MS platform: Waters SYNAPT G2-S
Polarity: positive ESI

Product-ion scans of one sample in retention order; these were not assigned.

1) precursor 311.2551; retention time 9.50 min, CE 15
Major [>30%]: 145.0821 206.0825 311.2543
Moderate [5-30%]: 88.9757 130.0858 152.8224 166.2010 175.1024 203.2088 206.1679 208.9943 256.1645 267.2321 295.8393

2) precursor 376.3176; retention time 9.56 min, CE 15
Major [>30%]: 155.9839 182.9675 184.9803 240.0359 293.0740 311.0720 376.3129
Moderate [5-30%]: 121.0876 212.0412 213.1360 269.7739 319.2218 324.7616 376.3212

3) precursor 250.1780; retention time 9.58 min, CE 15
Major [>30%]: 68.9134 79.0533 91.0550 106.1230 158.1353 173.9225 177.1415 177.1473 183.8409 191.8734 209.7928 227.8704 240.1299 243.8991

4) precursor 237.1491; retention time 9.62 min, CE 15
Major [>30%]: 106.0441 106.0679 118.8588 134.0573 141.1292 153.9577 172.1017 172.9156 177.0079 199.0925 211.0278 220.1456 221.1359
Moderate [5-30%]: 224.1195

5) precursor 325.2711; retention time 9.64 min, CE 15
Major [>30%]: 121.9223 225.8656 284.8558 325.2737
Moderate [5-30%]: 117.0563 125.1271 154.9531 155.0733 166.9805 180.0593 218.1586 226.2162 237.8951 289.0609

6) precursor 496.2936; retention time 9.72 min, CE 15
Major [>30%]: 496.2931
Minor [<5%]: 66.9763 141.8650 202.1473 207.1534 245.7564 285.2086 300.2919 332.6812 384.8700 397.4066 416.4443 425.1284 461.7689

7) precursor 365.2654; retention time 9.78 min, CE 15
Major [>30%]: 65.9774 111.0671 111.8940 160.2029 168.1458 189.1691 221.0523 253.1810 274.1478 276.7451 308.7142 324.8341 330.3879 333.6757

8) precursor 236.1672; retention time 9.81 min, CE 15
Major [>30%]: 67.0776 87.0628 115.0930 130.0878 135.1623 151.0846 152.1215 169.0642 179.1566 180.0797 185.1070 195.0734 216.9952 220.1130

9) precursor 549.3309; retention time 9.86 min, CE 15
Major [>30%]: 68.8985 155.9855 216.8386 233.1021 238.9027 240.0705 285.0407 378.2013 382.8628 410.1991 447.3101 469.9686 485.1861 505.3015

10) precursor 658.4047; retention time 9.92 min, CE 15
Major [>30%]: 658.4062
Minor [<5%]: 79.0293 142.9548 193.8793 258.7780 265.0738 329.0554 394.9680 483.8495 487.1105 610.1165 616.3480 623.6312 623.8758

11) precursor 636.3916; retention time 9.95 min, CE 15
Major [>30%]: 636.3962
Moderate [5-30%]: 112.8961 117.9941 220.1470 266.0136 372.8974 419.1877 479.3888 507.3195 535.1216 540.8497 569.0580 606.3974 623.5987

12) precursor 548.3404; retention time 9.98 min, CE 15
Major [>30%]: 518.3413 548.3327
Moderate [5-30%]: 57.9484 122.8656 167.1208 220.1521 269.1331 357.8529 409.3444 421.8053 474.3108 479.0977 512.2660 520.1726

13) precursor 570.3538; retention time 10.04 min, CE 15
Major [>30%]: 89.0612 111.0447 112.8944 176.9415 273.1324 287.1278 300.8245 301.2107 310.8988 323.7497 454.3550 475.1062 535.6662 539.8486

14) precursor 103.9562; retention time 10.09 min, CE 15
Major [>30%]: 99.9944

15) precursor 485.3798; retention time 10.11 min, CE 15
Major [>30%]: 485.3795
Minor [<5%]: 87.9599 99.8935 171.8095 237.7391 249.7267 265.7549 267.0250 268.9948 330.0363 338.3737 370.0298 428.5190 480.1456

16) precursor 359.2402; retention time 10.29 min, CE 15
Major [>30%]: 359.2363 359.2454
Moderate [5-30%]: 91.0312 119.0864 170.2091 177.0900 186.9153
Minor [<5%]: 119.1528 244.7837 313.1978

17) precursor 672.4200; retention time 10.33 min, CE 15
Major [>30%]: 672.4193
Minor [<5%]: 165.1097 200.8638 270.2487 271.2415 345.3005 406.3953 425.3641 455.0745 458.0294 520.9491 546.9678 642.4271 669.3414

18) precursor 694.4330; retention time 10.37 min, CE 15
Major [>30%]: 160.9017 186.9184 213.0708 344.2928 512.4444 518.4905 629.3766 647.7902 650.4457 694.4331
Moderate [5-30%]: 194.7721 259.9033 299.0183 542.3221

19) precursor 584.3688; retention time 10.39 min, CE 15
Major [>30%]: 584.3677
Moderate [5-30%]: 157.0178 192.2428 196.0808 255.9233 308.9814 343.2535 379.0520 400.2661 433.0521 439.9936 459.9633 506.6784 512.7538

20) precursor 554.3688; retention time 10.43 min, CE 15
Major [>30%]: 554.3677
Moderate [5-30%]: 86.1041 149.1067 216.8358 232.8125 271.1287 284.8225 303.1956 384.2303 432.3247 449.2350 462.8433 478.0276 506.0256

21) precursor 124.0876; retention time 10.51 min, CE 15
Major [>30%]: 123.0908 123.0952 124.0867

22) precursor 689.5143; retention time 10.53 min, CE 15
Major [>30%]: 689.5166
Minor [<5%]: 107.0386 112.8971 221.0739 239.0881 301.9026 360.0588 412.8261 428.1521 440.9001 455.9183 470.7106 572.9971 617.9620

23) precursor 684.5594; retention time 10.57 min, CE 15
Major [>30%]: 133.0840 147.0656 166.9484 366.2311 405.2273 410.1169 429.0381 430.8025 537.4875 543.2491 625.3583 632.3818 665.5466 684.5624

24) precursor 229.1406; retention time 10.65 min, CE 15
Major [>30%]: 65.0376 66.0347 99.0438 142.0678 160.1124 164.0843 174.1254 182.0677 186.0670 189.0818 202.0854 212.0829 214.0702 229.1422

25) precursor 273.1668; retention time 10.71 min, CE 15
Major [>30%]: 168.0811 203.1312 273.1678
Moderate [5-30%]: 145.0748 147.1030 160.1094 161.0874 170.0919 177.0787 177.1281 180.0767 188.1169 215.1173 257.0834

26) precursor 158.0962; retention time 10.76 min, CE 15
Major [>30%]: 94.0642 104.0483 115.0532 117.9632 120.0582 130.0676 139.0332 144.0816 145.0876 147.0129
Moderate [5-30%]: 143.0738

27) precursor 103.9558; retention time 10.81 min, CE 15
Major [>30%]: 65.9192 66.0166 67.0687 67.9153 86.8735 91.1238 93.8703

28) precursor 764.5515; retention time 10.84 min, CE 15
Major [>30%]: 184.0737 764.5588
Moderate [5-30%]: 86.0967 182.0589 185.0781 230.8752 394.8723 443.8456 527.9109 616.7989 634.7941 656.7909 686.8931 747.7667

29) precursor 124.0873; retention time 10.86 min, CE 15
Major [>30%]: 56.0712 103.9329 104.8823 107.9788 116.1262 124.0889
Moderate [5-30%]: 60.0050 73.0315 76.0789 76.9057 79.0225 104.1174 115.9332 119.1150

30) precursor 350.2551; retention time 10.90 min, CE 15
Major [>30%]: 61.0124 115.0910 131.0496 134.0959 160.9406 201.0428 230.1393 241.1368 256.1591 294.1552 309.0363 322.1941 332.2313 335.2020

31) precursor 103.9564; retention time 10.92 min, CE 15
Major [>30%]: 51.9646 57.0339 57.8937 59.9813 61.0760 62.0334 63.9564 67.0851 78.0547 80.0748 86.0203 86.0577 87.8667 99.0695

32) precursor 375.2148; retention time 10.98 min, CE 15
Major [>30%]: 122.9215 154.9688 156.0186 164.1058 209.1254 261.1045 302.1898 319.1555 359.1823 362.1646

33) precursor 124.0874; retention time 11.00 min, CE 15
Major [>30%]: 51.0108 53.0475 64.8958 76.9833 88.1168 97.0043 109.0779 110.0330 119.0599 120.1501 124.0858
Moderate [5-30%]: 73.8788

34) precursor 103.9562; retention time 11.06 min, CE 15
Major [>30%]: 51.9453 52.0201 59.9369 62.0762 71.0263 73.0819 73.9853 74.0585 80.9666 90.1243 92.0078
Moderate [5-30%]: 76.0363 86.8650 99.0201

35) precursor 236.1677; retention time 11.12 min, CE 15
Major [>30%]: 103.9546 105.0674 107.0796 129.1620 135.0937 135.0985 147.0906 161.0903 172.1132 180.0814 194.1217 197.0713 222.1014

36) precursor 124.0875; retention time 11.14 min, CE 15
Major [>30%]: 51.9974 55.0283 55.0786 69.8977 70.9810 83.0703 85.0092 93.0107 95.0383 96.8768 97.9543 101.0055 107.0638 124.0872

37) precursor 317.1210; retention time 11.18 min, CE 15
Major [>30%]: 312.1156 317.1195
Moderate [5-30%]: 83.0496 93.0706 148.0959 161.0137 166.0794 188.1288 201.1591 276.2702

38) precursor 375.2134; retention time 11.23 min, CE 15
Major [>30%]: 51.9315 174.8959 176.0839 184.0902 207.9024 274.2194 276.1620 276.8306 314.3532 321.8657

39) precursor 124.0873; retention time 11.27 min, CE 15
Major [>30%]: 83.0604 94.8989 100.0120 109.0126 109.0757 111.0483 118.0412 124.0846 124.0891
Moderate [5-30%]: 73.9997 78.0964 80.9151 84.9777 110.1477

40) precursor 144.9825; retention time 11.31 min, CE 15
Major [>30%]: 70.9948 103.9567
Moderate [5-30%]: 104.9598 105.9517 130.0668 131.0744

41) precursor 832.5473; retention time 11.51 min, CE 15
Major [>30%]: 771.4672 772.4724 773.4755 832.5536
Moderate [5-30%]: 86.0975 379.6734 596.1746 674.8323 732.9373 772.4515 773.4617 789.6519 814.8548 830.5397

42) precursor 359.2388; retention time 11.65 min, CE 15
Major [>30%]: 359.2388
Moderate [5-30%]: 149.1163 170.9884 246.1611 260.1646 279.1178 319.7843
Minor [<5%]: 255.1573 261.9432

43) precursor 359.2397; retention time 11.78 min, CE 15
Major [>30%]: 359.2371
Moderate [5-30%]: 331.7216
Minor [<5%]: 163.8391 186.9121 186.9185 212.0727 233.2856 266.0954 276.1547 278.1786 313.1957

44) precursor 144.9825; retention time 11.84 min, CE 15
Major [>30%]: 101.0395 103.9561 131.0698 132.0798

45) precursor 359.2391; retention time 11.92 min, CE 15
Major [>30%]: 359.2412
Moderate [5-30%]: 120.0901 186.9166 236.1048 265.1424 271.1504 291.0749 315.1454 320.2432

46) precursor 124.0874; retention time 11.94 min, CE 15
Major [>30%]: 83.0599 107.8821 114.1087 114.9936 124.0870
Moderate [5-30%]: 50.0414 61.9587 77.0121 89.8720 106.9174 108.0212 108.0679 113.0868 113.9268

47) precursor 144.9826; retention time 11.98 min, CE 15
Major [>30%]: 98.0952 103.9558 133.0557 135.9840
Moderate [5-30%]: 62.9284 108.1352 131.0645 132.0798

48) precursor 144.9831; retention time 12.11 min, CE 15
Major [>30%]: 103.9553
Moderate [5-30%]: 62.9302 65.9795 105.9518 105.9563

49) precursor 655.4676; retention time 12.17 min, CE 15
Major [>30%]: 186.9190 204.9960 223.0849 245.0177 267.0210 273.8020 318.2206 437.0304 476.9838 478.3375 524.2357 564.9220 616.1476 652.4031

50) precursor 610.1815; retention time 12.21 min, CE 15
Major [>30%]: 221.0841 266.9992 267.9991 281.0513 355.0623 355.0706 356.0691 357.0675
Moderate [5-30%]: 73.0471 222.0862 326.9667 356.0764 400.9780 610.1774

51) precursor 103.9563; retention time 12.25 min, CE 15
Major [>30%]: 104.1062

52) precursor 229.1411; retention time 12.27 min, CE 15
Major [>30%]: 70.0890 106.0283 114.8819 115.0829 121.0754 134.9589 148.1963 149.0844 174.1263 174.8046 188.1226 202.8504 218.0403 223.0293

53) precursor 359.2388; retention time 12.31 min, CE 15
Major [>30%]: 359.2340 359.2432
Moderate [5-30%]: 58.9393 90.9770 162.0553 176.0937 182.1974 226.9073 226.9895 268.0970 272.3231 277.0963 289.0497 317.2036

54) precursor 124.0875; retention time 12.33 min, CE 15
Major [>30%]: 75.0411 80.8839 96.0428 121.8582 124.0857
Moderate [5-30%]: 54.0540 63.0956 64.9031 68.0717 73.8801 81.9191 109.0789 119.1407 122.0259

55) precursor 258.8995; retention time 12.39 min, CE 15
Major [>30%]: 90.0937 95.0851 121.0777 149.1135 179.9767 204.1659
Moderate [5-30%]: 118.0645 156.0840 161.0719 188.1107 189.1298 202.1193 241.0805 242.0947

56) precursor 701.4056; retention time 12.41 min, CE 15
Major [>30%]: 701.4048
Minor [<5%]: 107.8449 117.0614 382.0623 423.0082 439.2040 456.1912 515.6539 549.3493 614.7944 631.3082 671.9760 677.0616 684.3645

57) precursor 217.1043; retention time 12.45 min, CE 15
Major [>30%]: 53.0274 81.0599 107.0592 122.0837 128.0627 134.0971 139.0542 143.0725 161.1068 174.0916 175.0992 176.0945 217.1082
Moderate [5-30%]: 159.0937

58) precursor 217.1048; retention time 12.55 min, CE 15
Major [>30%]: 92.0505 92.0587 103.8934 113.9742 131.8821 132.0004 138.8997 144.0825 157.1465 158.9848 162.1033 164.0382 174.1059 177.0318

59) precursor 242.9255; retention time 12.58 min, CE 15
Major [>30%]: 122.0935 124.0877 148.0522 150.1071 159.0555 172.1104 183.0894 185.0807 185.1094 200.1482 202.1475 212.1404 225.1067 228.1402

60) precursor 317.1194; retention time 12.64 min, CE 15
Major [>30%]: 187.1245 211.0832 273.1671 274.1642 317.1202
Moderate [5-30%]: 130.9640 153.0306 162.0306 186.0580 220.1695 258.1602 261.1746 300.0841 300.1310

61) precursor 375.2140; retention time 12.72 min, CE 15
Major [>30%]: 121.9194 141.1267 149.0608 167.9990 175.1242 212.0088 227.1966 232.1048 233.1692 252.0640 269.1237 292.2031 315.1561 342.2188

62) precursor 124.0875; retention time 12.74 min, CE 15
Major [>30%]: 124.0880
Moderate [5-30%]: 50.9839 58.0517 60.8924 64.0753 81.9806 96.8831 106.8985 107.0634 107.9816 110.9106 113.1429 116.0673 117.9847

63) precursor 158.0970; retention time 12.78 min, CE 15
Major [>30%]: 89.0404 103.0300 105.0574 108.9272 128.0509 129.0694 141.9390 142.0659 143.0569 143.0713 156.0814
Moderate [5-30%]: 144.0792 147.0748 158.0931

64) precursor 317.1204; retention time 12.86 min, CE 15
Major [>30%]: 160.0250 188.1394 192.0657 204.1700 244.2068 317.1202
Moderate [5-30%]: 151.1296 260.1657

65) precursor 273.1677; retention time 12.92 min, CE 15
Major [>30%]: 273.1698
Moderate [5-30%]: 105.0697 106.0647 116.0603 131.0576 134.1045 149.0578 174.0714 187.1245 195.1017 200.1391 236.0311 244.1253 258.1287

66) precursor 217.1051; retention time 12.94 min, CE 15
Major [>30%]: 62.9731 109.0124 111.0428 124.9706 133.0758 143.8903 151.0952 160.0912 171.1119 188.0046 194.8634 200.8570 205.2291 208.9689

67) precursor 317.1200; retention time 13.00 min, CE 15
Major [>30%]: 133.0948 152.0719 222.0807 317.1183
Moderate [5-30%]: 134.0046 185.0257 199.1335 243.1479 254.0926 289.0416

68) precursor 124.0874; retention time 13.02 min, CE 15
Major [>30%]: 124.0851
Moderate [5-30%]: 62.0204 64.0876 69.0686 69.9442 75.8961 76.0313 83.0606 85.0986 90.9358 101.0800 105.9417 106.0662 115.0696

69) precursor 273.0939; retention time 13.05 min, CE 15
Major [>30%]: 100.0762 147.1016 160.0781 176.1073 183.1055 186.1056 197.0806 204.0195 205.1416 218.1016 218.1301 224.0799 235.1193 235.1872

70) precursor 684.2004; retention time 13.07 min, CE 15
Major [>30%]: 341.0180 342.0181 355.0667 429.0885
Moderate [5-30%]: 73.0482 147.0666 207.0325 221.0840 267.0040 281.0493 324.9825 400.9882 430.0858 684.2003

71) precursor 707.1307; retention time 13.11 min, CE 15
Major [>30%]: 707.1305
Moderate [5-30%]: 221.2245 484.7441 579.7819 641.5134
Minor [<5%]: 269.1001 312.3022 432.9303 495.2576 523.2565 593.4063 626.6055 643.7736 688.9583

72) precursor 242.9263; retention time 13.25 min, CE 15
Major [>30%]: 111.0578 127.0508 130.0641 145.0754 148.0875 160.1015 162.1045 174.1117 174.9944 185.1125 187.0841 188.1192 193.0848 216.1005

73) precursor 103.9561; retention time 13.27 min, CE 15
Major [>30%]: 59.0882 59.9133 67.0123 67.0971 70.0846 76.0523 78.9297 79.0803 82.1081 99.9460
Moderate [5-30%]: 59.9285 68.0757 71.9466 98.9835

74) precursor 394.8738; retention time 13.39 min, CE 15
Major [>30%]: 124.0883 148.0867 189.1179 230.1379 254.1427 271.1656 352.2018
Moderate [5-30%]: 107.0592 144.0630 245.1323 256.1258 272.1610 275.8116 316.1617

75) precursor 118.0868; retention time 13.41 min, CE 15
Major [>30%]: 53.0066 57.0808 65.9756 68.9932 71.0952 72.0746 74.8851 74.9528 78.0748 81.9851 82.9487 89.9792 95.1294 115.0735

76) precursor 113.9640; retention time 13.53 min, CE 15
Major [>30%]: 76.0646

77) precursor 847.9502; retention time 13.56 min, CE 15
Major [>30%]: 50.9063 51.9826 59.9768 62.0946 68.0592 81.9409 95.0511 139.1692 204.2216 242.9498 756.3918 817.8732 835.1243 842.7675

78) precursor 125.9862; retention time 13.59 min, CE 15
Major [>30%]: 96.1503 97.1296

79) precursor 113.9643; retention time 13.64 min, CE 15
Major [>30%]: 50.9780 51.9926 52.9742 54.0559 56.0568 61.9845 72.9127 73.0606 74.9237 74.9442 74.9740 76.0884 102.9852
Moderate [5-30%]: 57.9193

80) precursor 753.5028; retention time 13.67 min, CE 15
Major [>30%]: 97.0263 129.1065 252.0856 264.2682 273.1549 314.9681 326.1691 343.3097 489.0764 567.2870 577.2173 593.2188 604.6935 678.8275

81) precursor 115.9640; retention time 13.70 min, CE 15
Major [>30%]: 56.0123 71.8778 76.9764 76.9947 80.1104 84.9010
Moderate [5-30%]: 55.9834 68.0405 73.8975 73.9821 84.9695 90.9691 100.9084 104.1334

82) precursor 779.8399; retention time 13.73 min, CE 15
Major [>30%]: 209.1142 452.8948 472.5299 555.0327 602.3110 609.3491 620.8080 620.8265 659.9382 700.3338 705.0389 708.4019 734.6536 737.1404

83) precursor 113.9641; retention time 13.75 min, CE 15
Major [>30%]: 50.0074 65.9999 78.0684 93.0458 100.9335 109.9739
Moderate [5-30%]: 64.0042 65.0237 89.9302 98.9472 104.9974

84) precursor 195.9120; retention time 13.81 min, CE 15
Major [>30%]: 71.9540 72.9399 90.9471 96.9591 97.9322 113.9518 113.9634
Moderate [5-30%]: 70.9530 71.9290 89.9397 112.9805 114.0512 115.9624 117.9344

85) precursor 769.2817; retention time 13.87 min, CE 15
Major [>30%]: 84.0812 224.1372 234.1274 272.1194 365.1619 374.0812 471.2786 548.0136 588.5267 662.7993 674.0645 720.8367 732.1680 765.1289

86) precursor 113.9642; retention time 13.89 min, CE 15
Major [>30%]: 58.0044 61.0697 67.0017 69.8886 75.0435 85.8907 86.8676 88.0290 98.0024 101.0489 104.8702 108.9174

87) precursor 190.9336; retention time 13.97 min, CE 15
Major [>30%]: 54.9651 72.9380 85.1122 101.0207 107.0502 109.1501 114.9747 115.0461 116.9315 131.9207 132.9018 146.8893 169.1893 184.7997

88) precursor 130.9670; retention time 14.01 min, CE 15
Major [>30%]: 78.9302 89.0042

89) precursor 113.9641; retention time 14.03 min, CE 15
Major [>30%]: 64.0248 67.0004 85.0028 87.9845 97.9678 106.1115

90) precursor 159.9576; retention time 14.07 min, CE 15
Major [>30%]: 72.9878 87.0511 96.9624 103.0075

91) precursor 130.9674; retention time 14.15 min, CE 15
Major [>30%]: 56.3589 72.8729
